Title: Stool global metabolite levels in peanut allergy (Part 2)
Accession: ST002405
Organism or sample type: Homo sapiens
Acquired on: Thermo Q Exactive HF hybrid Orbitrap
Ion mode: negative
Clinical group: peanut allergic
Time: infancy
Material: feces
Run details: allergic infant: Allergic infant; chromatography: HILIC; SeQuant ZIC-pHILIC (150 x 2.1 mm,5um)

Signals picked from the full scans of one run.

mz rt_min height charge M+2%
116.9277 20.81 1.5e5 - -
194.9054 20.85 4.9e4 - -
103.0392 20.88 3.9e4 - -
91.0389 21.01 5.2e4 - -
122.9668 21.03 1.5e5 - -
89.0385 21.07 5.7e4 - -
117.0549 21.11 4.0e4 - -
90.0267 21.13 8.5e4 - -
117.0185 21.13 5.6e4 - -
89.0383 21.16 4.8e4 - -
96.9763 21.16 4.2e4 - -
89.0080 21.18 5.7e4 - -
103.0390 21.20 3.9e4 - -
94.9628 21.22 4.8e4 - -
291.8950 21.26 5.8e4 - -
164.0711 21.26 4.0e4 - -
91.0389 21.41 5.6e4 - -
89.0387 21.43 6.0e4 - -
122.9668 21.47 1.6e5 - -
96.9764 21.47 4.1e4 - -
145.0976 21.50 4.8e4 - -
129.0550 21.50 4.8e4 - -
94.9632 21.50 4.3e4 - -
103.0391 21.50 4.0e4 - -
90.0267 21.58 1.0e5 - -
105.9350 21.58 4.3e4 - -
122.9668 21.60 1.7e5 - -
89.0082 21.65 6.2e4 - -
94.9628 21.65 4.4e4 - -
115.0392 21.65 4.0e4 - -
90.0267 21.69 1.0e5 - -
93.0179 21.69 4.1e4 - -
163.0607 21.73 2.2e5 - -
133.0135 21.73 6.3e4 - -
101.0234 21.73 6.0e4 - -
96.9591 21.73 5.8e4 - -
80.0107 21.73 4.1e4 - -
103.0390 21.76 4.0e4 - -
105.9350 21.76 3.9e4 - -
89.0085 21.80 6.0e4 - -
171.1386 21.80 4.7e4 - -
89.0385 21.84 6.2e4 - -
129.0549 21.84 5.0e4 - -
96.9764 21.89 4.1e4 - -
117.0549 21.91 4.0e4 - -
105.9351 22.01 4.9e4 - -
91.0389 22.06 5.9e4 - -
89.0080 22.10 6.1e4 - -
116.9277 22.10 5.0e4 - -
117.0185 22.12 4.5e4 - -
96.9591 22.12 4.4e4 - -
89.0384 22.19 5.7e4 - -
94.9630 22.25 4.5e4 - -
101.0235 22.25 4.4e4 - -
232.8957 22.25 3.9e4 - -
129.0550 22.28 4.1e4 - -
105.9351 22.30 4.2e4 - -
101.0598 22.32 6.8e4 - -
116.9277 22.34 4.3e4 - -
117.0549 22.34 3.9e4 - -
129.0550 22.38 4.2e4 1 -
110.0715 22.41 4.8e4 - -
96.9764 22.41 4.0e4 - -
328.8792 22.43 1.1e5 - -
93.0179 22.43 4.2e4 - -
262.9074 22.45 1.0e5 - -
89.0386 22.45 6.3e4 - -
117.0185 22.45 4.6e4 - -
94.9633 22.51 4.1e4 - -
143.1072 22.53 1.6e5 - -
87.0441 22.53 1.4e5 - -
115.0756 22.53 1.0e5 - -
171.1385 22.53 5.4e4 - -
151.0395 22.53 4.0e4 - -
89.0079 22.55 5.6e4 - -
117.0185 22.55 4.3e4 - -
89.0382 22.60 5.7e4 - -
93.0178 22.68 4.5e4 - -
91.0389 22.70 5.2e4 - -
94.9632 22.72 4.6e4 - -
117.0549 22.75 4.3e4 - -
322.8622 22.75 4.0e4 - -
96.9592 22.77 4.3e4 - -
89.0382 22.79 4.9e4 - -
117.0185 22.81 5.0e4 - -
110.0715 22.83 4.4e4 - -
105.9351 22.83 4.3e4 - -
232.8958 22.83 4.1e4 - -
91.0388 22.86 5.4e4 - -
96.9764 22.90 3.9e4 - -
101.0598 22.94 6.9e4 - -
129.0550 22.94 4.6e4 - -
89.0386 22.96 6.5e4 - -
117.0549 22.99 3.9e4 - -
305.8744 23.01 5.1e4 - -
308.8829 23.03 7.7e4 - -
255.9006 23.14 1.2e5 - -
166.0538 23.14 9.8e4 - -
76.9689 23.14 4.6e4 - -
89.0079 23.16 5.9e4 - -
